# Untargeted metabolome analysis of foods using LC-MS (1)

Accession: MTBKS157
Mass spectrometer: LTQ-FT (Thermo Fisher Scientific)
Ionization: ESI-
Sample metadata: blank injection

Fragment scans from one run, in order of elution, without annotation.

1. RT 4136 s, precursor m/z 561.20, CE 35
# large (> 20 %)
543.05 524.95 515.32 355.00
# medium (5–20 %)
552.32 544.19 516.28 492.95 481.60 471.20 455.25 451.53 326.33 297.08

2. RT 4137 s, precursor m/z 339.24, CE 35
# large (> 20 %)
321.22 183.08
# medium (5–20 %)
295.02 184.03
# small (≤ 5 %)
323.26 322.17 309.13 303.18 277.31 197.95 197.12

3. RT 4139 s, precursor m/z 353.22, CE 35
# large (> 20 %)
335.26
# medium (5–20 %)
337.26
# small (≤ 5 %)
307.24 243.13

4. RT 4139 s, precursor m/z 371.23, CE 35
# large (> 20 %)
353.30
# medium (5–20 %)
355.37 335.21 327.65 201.23
# small (≤ 5 %)
343.52 311.36 299.34 281.11 277.28

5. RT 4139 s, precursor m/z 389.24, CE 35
# large (> 20 %)
371.42 352.82 345.21 343.17
# medium (5–20 %)
373.54 372.35 370.75 355.37 353.49 329.24 289.24 275.10 247.21 229.42

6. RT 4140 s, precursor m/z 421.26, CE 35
# large (> 20 %)
403.26 389.85 384.95 377.21 366.34 361.33 357.29 351.43 347.26 341.24 325.20
# medium (5–20 %)
383.23 353.10 349.24

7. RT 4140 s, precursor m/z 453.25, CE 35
# large (> 20 %)
435.12 407.40 389.23
# medium (5–20 %)
439.19 436.10 424.00 421.96 417.36 413.10 406.71 395.39 385.06 287.40 256.48

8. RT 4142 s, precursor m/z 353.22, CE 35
# large (> 20 %)
335.29
# medium (5–20 %)
337.31 309.17 259.18
# small (≤ 5 %)
319.48 317.45 307.06 257.26

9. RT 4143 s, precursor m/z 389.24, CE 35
# large (> 20 %)
371.18 353.25
# medium (5–20 %)
373.22 372.32 357.26 343.35 339.24 308.94 294.00 292.94 289.20 261.25 233.11 171.13

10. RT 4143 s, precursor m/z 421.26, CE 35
# large (> 20 %)
411.89 403.61 384.98 377.27 374.95 357.49 339.60 336.15 327.13 325.29
# medium (5–20 %)
406.48 371.57 341.49 262.26

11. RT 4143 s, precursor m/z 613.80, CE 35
# large (> 20 %)
608.94 595.32 586.12 567.87 567.10 549.83 545.36 516.99 491.46 485.04 453.62 448.48 341.56
# medium (5–20 %)
566.22

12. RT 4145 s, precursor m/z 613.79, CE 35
# large (> 20 %)
613.79 604.44 595.30 591.16 582.93 570.52 569.38 568.01 567.23 552.96 552.04 515.33 297.20
# medium (5–20 %)
427.36

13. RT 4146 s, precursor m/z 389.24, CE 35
# large (> 20 %)
371.65 370.97 343.04
# medium (5–20 %)
372.64 353.18 344.98 337.37 331.18 328.73 315.11 289.33 261.29 219.20 199.16

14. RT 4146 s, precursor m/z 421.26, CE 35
# large (> 20 %)
403.19 375.09 357.33 341.18 339.35 325.46
# medium (5–20 %)
404.05 393.08 388.98 385.05 378.19 353.24 283.02 251.22

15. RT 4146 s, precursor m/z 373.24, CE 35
# large (> 20 %)
357.14 355.28
# medium (5–20 %)
337.35 329.30 327.21
# small (≤ 5 %)
344.99 311.17 285.08 283.38 241.24

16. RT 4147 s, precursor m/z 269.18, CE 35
# large (> 20 %)
251.24
# medium (5–20 %)
241.05 225.24 207.11 201.14 197.19
# small (≤ 5 %)
180.75 139.06

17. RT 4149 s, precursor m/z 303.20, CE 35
# large (> 20 %)
285.28
# small (≤ 5 %)
287.26

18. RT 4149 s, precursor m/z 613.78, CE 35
# large (> 20 %)
595.15 569.97 567.21 553.08 551.30 508.23 459.05
# medium (5–20 %)
572.77 492.68 491.39 477.18 472.94 383.08 249.28

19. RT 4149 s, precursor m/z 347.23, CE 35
# large (> 20 %)
329.35
# medium (5–20 %)
311.36 285.35 269.20
# small (≤ 5 %)
301.02 273.14

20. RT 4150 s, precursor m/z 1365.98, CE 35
# large (> 20 %)
1151.86

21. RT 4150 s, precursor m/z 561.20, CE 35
# large (> 20 %)
543.11 524.66 517.07 514.41 469.11 373.52
# medium (5–20 %)
535.90 503.23 497.40 465.12

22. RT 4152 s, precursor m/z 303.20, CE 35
# large (> 20 %)
285.22

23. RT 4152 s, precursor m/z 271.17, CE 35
# large (> 20 %)
255.13 253.27 227.14 225.30
# medium (5–20 %)
252.56 213.18 211.31 209.19 141.23
# small (≤ 5 %)
243.26 235.11 197.08 177.15

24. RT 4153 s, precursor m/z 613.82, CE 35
# large (> 20 %)
595.15 578.50 577.57 570.03 569.17 567.18 514.00 509.34 460.87 458.03 425.30 424.30 352.96 334.32

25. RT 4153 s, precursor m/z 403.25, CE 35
# large (> 20 %)
385.17 367.20 359.05 357.12 306.87
# medium (5–20 %)
386.22 368.10 351.32 339.19 331.46 314.84 305.39 233.24 187.16

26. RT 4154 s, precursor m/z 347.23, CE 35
# large (> 20 %)
329.32
# medium (5–20 %)
311.25 285.21 269.26
# small (≤ 5 %)
343.10 318.95 303.14 301.33

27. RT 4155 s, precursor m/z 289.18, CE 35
# large (> 20 %)
271.19

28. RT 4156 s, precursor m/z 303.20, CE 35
# large (> 20 %)
285.31

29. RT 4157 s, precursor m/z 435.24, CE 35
# large (> 20 %)
416.99 402.57 397.24 392.00 391.17 389.98 388.98 371.43 339.23 257.50
# medium (5–20 %)
426.36 377.48 353.46 323.35

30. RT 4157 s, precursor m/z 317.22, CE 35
# large (> 20 %)
299.30

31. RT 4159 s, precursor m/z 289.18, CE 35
# large (> 20 %)
271.27

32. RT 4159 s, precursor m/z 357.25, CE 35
# large (> 20 %)
339.25
# medium (5–20 %)
341.22 323.23 311.15 269.19
# small (≤ 5 %)
297.26 295.41 285.28 245.19 201.06

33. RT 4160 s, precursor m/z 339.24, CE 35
# large (> 20 %)
321.26 183.05
# medium (5–20 %)
323.32 295.26
# small (≤ 5 %)
322.13 293.29 285.32 196.95 184.03

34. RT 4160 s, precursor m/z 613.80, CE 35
# large (> 20 %)
595.50 590.94 569.77 567.95 567.29 512.98 500.31 405.06 357.32
# medium (5–20 %)
577.05 568.57 539.09 465.18 322.00

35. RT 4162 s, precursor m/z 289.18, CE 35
# large (> 20 %)
271.18

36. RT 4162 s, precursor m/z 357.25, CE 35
# large (> 20 %)
339.22
# medium (5–20 %)
341.44 311.19
# small (≤ 5 %)
340.82 313.26 297.14 215.20

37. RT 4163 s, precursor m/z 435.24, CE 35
# large (> 20 %)
419.28 417.56 416.86 400.17 399.22 397.49 389.38 353.31
# medium (5–20 %)
415.23 372.58 370.92 362.14 339.14 282.95

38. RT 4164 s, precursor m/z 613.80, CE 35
# large (> 20 %)
596.30 595.54 593.95 570.39 568.53 567.62 545.90 530.70 468.41 437.09 343.23 293.14
# medium (5–20 %)
577.96 554.71

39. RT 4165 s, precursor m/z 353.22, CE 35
# large (> 20 %)
335.25
# medium (5–20 %)
337.21 309.11 259.25

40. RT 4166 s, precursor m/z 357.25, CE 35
# large (> 20 %)
339.29
# medium (5–20 %)
341.24 323.24 313.44 284.94 257.13
# small (≤ 5 %)
311.22 297.57 295.32 268.94 243.13 187.03

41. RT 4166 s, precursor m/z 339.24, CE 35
# large (> 20 %)
321.26 183.08
# medium (5–20 %)
323.16 294.96 207.00 197.02 184.06
# small (≤ 5 %)
322.30 297.19 292.99 275.31

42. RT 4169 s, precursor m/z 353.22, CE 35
# large (> 20 %)
335.33
# medium (5–20 %)
337.34 309.30 259.35
# small (≤ 5 %)
336.52

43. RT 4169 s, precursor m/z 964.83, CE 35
# large (> 20 %)
963.32 947.99 752.82

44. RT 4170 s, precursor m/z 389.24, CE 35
# large (> 20 %)
372.05 371.17 353.23 344.93 343.05
# medium (5–20 %)
365.59 331.79 329.07 315.59 293.11 286.26 275.14 247.42 201.30

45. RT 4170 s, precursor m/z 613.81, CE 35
# large (> 20 %)
596.36 595.63 586.00 582.89 578.18 570.90 568.96 567.11 524.98 500.49 461.06 453.34 383.42 349.17

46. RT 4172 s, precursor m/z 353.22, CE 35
# large (> 20 %)
335.28
# medium (5–20 %)
337.39 259.12
# small (≤ 5 %)
319.32 317.48 309.25 227.14

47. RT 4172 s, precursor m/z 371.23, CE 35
# large (> 20 %)
353.26
# medium (5–20 %)
355.27 335.34 325.22
# small (≤ 5 %)
327.25 311.16 301.39 299.27

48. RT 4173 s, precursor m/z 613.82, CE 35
# large (> 20 %)
596.17 595.34 585.18 577.51 567.29 557.80 533.41 517.47 452.29 427.33 411.27
# medium (5–20 %)
509.41 495.41 433.48

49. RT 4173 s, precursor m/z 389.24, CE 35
# large (> 20 %)
371.21 353.37 343.10
# medium (5–20 %)
372.17 345.12 331.25 293.03 289.34 275.21 247.36 241.08 227.04 204.80
# small (≤ 5 %)
319.28

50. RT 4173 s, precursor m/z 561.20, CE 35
# large (> 20 %)
543.10 542.20 515.31 514.32 512.56 507.33 480.70 388.90 324.49
# medium (5–20 %)
523.20 501.45 496.92 474.58 411.47

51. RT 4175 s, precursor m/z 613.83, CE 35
# large (> 20 %)
596.19 595.00 590.02 568.71 567.22 553.37 552.41 541.80 518.36 495.48 400.00 362.08 301.03 299.27

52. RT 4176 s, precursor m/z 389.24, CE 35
# large (> 20 %)
371.14 353.32 343.16
# medium (5–20 %)
373.25 360.80 345.19 339.13 337.38 295.16 293.13 275.33 261.18 229.20 216.27

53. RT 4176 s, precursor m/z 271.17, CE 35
# large (> 20 %)
255.24 253.16 227.17 225.23
# medium (5–20 %)
251.32 243.38 235.95 235.15 209.24 207.14
# small (≤ 5 %)
233.21 191.23 164.81 92.82

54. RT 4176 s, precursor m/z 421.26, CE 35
# large (> 20 %)
411.46 403.37 385.31 376.94 374.94 361.24 357.46 341.15 339.24
# medium (5–20 %)
406.11 365.81 335.00 299.25 243.24

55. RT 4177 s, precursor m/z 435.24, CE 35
# large (> 20 %)
417.38 416.73 393.09 391.23 389.36 378.85 370.66 368.14 350.98 339.14 321.11 272.99 235.21 219.16

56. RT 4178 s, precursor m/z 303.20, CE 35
# large (> 20 %)
285.21

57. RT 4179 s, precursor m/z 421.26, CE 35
# large (> 20 %)
403.39 386.20 377.27 375.17 363.17 357.33 340.17 320.99
# medium (5–20 %)
380.90 346.95 345.29 341.54 325.38 251.04

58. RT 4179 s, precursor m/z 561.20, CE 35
# large (> 20 %)
552.64 544.06 543.37 542.74 531.24 530.52 525.03 515.35 499.54 465.20 425.33 369.41 314.12
# medium (5–20 %)
395.45

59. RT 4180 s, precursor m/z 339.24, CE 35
# large (> 20 %)
321.30 182.98
# medium (5–20 %)
323.25 295.25
# small (≤ 5 %)
293.19 281.13 239.15 213.16 183.79

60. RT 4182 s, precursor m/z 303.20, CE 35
# large (> 20 %)
285.24

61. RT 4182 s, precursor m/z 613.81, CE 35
# large (> 20 %)
596.29 595.25 584.26 582.93 578.10 571.27 567.19 544.95 541.20 540.24 525.00 521.87 387.04 308.60

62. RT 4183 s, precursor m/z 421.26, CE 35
# large (> 20 %)
404.23 403.06 386.20 382.98 364.30 357.40 353.69 349.32
# medium (5–20 %)
421.17 390.91 385.17 377.01 339.44 325.73

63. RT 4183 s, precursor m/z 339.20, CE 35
# large (> 20 %)
321.15 183.08
# medium (5–20 %)
339.07 323.10 277.49 275.26 251.39 225.11 209.09 197.99 143.28
# small (≤ 5 %)
322.23 294.60 245.05

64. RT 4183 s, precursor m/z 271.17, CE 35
# large (> 20 %)
255.14 253.17 227.24 225.14
# medium (5–20 %)
251.27 237.30 235.20 213.09 211.10 209.15
# small (≤ 5 %)
229.19 207.27 143.04 129.15

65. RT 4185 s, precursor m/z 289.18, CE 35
# large (> 20 %)
271.20

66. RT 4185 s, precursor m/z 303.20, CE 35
# large (> 20 %)
285.20
# small (≤ 5 %)
287.30

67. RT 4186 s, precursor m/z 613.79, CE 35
# large (> 20 %)
605.27 604.47 595.04 592.24 575.22 568.78 568.00 567.08 491.34
# medium (5–20 %)
596.75 545.59 517.47 456.37 328.64

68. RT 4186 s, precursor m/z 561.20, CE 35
# large (> 20 %)
559.05 543.52 517.22 515.21 434.04
# medium (5–20 %)
533.92 507.24 497.92 465.37 444.79 337.17 303.23 259.12 253.49

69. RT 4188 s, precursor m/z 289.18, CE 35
# large (> 20 %)
271.22
# small (≤ 5 %)
273.21

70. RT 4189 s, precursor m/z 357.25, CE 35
# large (> 20 %)
339.26
# medium (5–20 %)
341.19 313.53 285.11 243.35
# small (≤ 5 %)
323.31 297.29

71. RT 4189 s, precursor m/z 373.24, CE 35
# large (> 20 %)
355.20 327.26
# medium (5–20 %)
357.12 345.16 337.18 329.25 311.25 271.43
# small (≤ 5 %)
328.40 301.28 279.13 273.17 247.03 170.85

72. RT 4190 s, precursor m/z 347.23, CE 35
# large (> 20 %)
329.27
# medium (5–20 %)
313.33 311.33 303.21 285.29 269.24
# small (≤ 5 %)
328.47 287.28

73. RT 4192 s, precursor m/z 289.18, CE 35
# large (> 20 %)
271.22

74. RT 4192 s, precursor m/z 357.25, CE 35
# large (> 20 %)
339.24
# medium (5–20 %)
341.23 323.34 313.10 310.92
# small (≤ 5 %)
285.38 215.08

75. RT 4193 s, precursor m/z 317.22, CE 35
# large (> 20 %)
299.32

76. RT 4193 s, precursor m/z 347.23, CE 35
# large (> 20 %)
329.23
# medium (5–20 %)
313.38 311.16 303.18 285.28 269.34
# small (≤ 5 %)
301.03 267.26 241.14

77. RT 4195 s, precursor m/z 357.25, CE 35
# large (> 20 %)
339.26
# medium (5–20 %)
341.45 340.79 323.44 313.26 285.02
# small (≤ 5 %)
321.60 311.23

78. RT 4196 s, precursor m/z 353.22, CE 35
# large (> 20 %)
335.25
# medium (5–20 %)
337.21
# small (≤ 5 %)
335.95 317.34 259.37

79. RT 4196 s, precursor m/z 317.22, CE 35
# large (> 20 %)
299.23
# medium (5–20 %)
270.92

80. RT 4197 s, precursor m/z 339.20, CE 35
# large (> 20 %)
322.30 321.15 197.06

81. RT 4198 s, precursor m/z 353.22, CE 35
# large (> 20 %)
335.25
# medium (5–20 %)
337.23 317.26 308.98 259.27
# small (≤ 5 %)
336.03 319.53 257.13

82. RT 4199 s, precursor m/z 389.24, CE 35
# large (> 20 %)
371.23
# medium (5–20 %)
373.16 372.09 353.23 343.18 309.30 299.00 273.13 261.16 247.29 199.17
# small (≤ 5 %)
356.24 339.17 304.89

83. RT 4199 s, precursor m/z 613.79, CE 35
# large (> 20 %)
596.18 595.32 581.42 568.94 567.38 566.69 545.39 542.97 542.16 307.27 208.96
# medium (5–20 %)
578.24 402.32 342.00

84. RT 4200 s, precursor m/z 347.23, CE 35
# large (> 20 %)
329.31
# medium (5–20 %)
311.23 285.30 269.15 235.26
# small (≤ 5 %)
330.24 313.44 303.25 286.97

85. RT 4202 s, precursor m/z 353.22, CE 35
# large (> 20 %)
335.31
# medium (5–20 %)
337.32 309.20 259.34
# small (≤ 5 %)
336.23 319.45 183.07

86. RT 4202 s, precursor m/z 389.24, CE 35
# large (> 20 %)
371.29 343.33
# medium (5–20 %)
373.27 357.20 345.19 339.16 289.23 286.79 277.48 269.28 259.47 252.74 219.14 175.11

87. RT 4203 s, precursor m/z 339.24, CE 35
# large (> 20 %)
321.25
# medium (5–20 %)
323.27 303.36 295.05 183.00
# small (≤ 5 %)
293.00 277.29 183.99

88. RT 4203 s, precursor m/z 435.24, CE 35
# large (> 20 %)
417.06 399.22 389.04 335.41 304.81
# medium (5–20 %)
415.47 400.21 385.19 353.56 325.49 286.82 271.05 259.23 219.10

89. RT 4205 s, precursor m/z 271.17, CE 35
# large (> 20 %)
255.18 253.28 227.17
# medium (5–20 %)
235.22 225.19 209.25 93.05
# small (≤ 5 %)
223.35

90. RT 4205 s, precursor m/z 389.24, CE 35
# large (> 20 %)
371.20 345.20 343.16
# medium (5–20 %)
360.80 355.49 353.17 348.09 346.19 292.97 285.67 277.05 247.10 235.07 229.41

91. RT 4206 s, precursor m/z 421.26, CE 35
# large (> 20 %)
403.23 374.97 357.18 353.27 325.09
# medium (5–20 %)
412.02 405.95 403.83 386.35 380.31 378.13 377.46 365.21 273.15
